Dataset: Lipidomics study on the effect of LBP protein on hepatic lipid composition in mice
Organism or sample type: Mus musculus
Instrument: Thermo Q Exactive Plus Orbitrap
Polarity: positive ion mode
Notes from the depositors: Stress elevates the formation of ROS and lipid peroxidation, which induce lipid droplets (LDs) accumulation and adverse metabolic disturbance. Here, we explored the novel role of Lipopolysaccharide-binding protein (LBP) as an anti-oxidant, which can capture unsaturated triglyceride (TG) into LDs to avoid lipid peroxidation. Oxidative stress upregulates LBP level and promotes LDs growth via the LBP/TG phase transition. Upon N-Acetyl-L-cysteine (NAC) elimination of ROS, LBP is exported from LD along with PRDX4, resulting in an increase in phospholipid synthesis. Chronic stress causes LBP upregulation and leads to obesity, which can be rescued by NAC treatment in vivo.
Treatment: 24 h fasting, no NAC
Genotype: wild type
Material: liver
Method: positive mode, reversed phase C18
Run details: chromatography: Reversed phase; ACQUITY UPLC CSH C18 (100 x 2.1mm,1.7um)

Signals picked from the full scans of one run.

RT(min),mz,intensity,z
22.34,806.5681,7.5e6,1
22.34,782.5683,4.8e6,1
22.34,758.5682,3.6e6,1
22.34,496.3389,1.8e6,1
22.34,760.5822,1.4e6,1
22.34,756.5527,9.6e5,1
22.67,806.5676,3.1e6,1
22.67,782.5677,2.9e6,1
22.67,758.5679,2.0e6,1
22.67,760.5816,8.2e5,1
22.67,786.5989,6.6e5,1
22.67,810.5989,5.4e5,1
22.90,806.5686,2.0e6,1
23.32,806.5682,2.7e6,1
23.32,782.5684,2.1e6,1
23.32,758.5683,1.9e6,1
23.32,760.5821,8.4e5,1
23.34,786.5989,6.5e5,1
23.46,783.5721,5.3e5,-
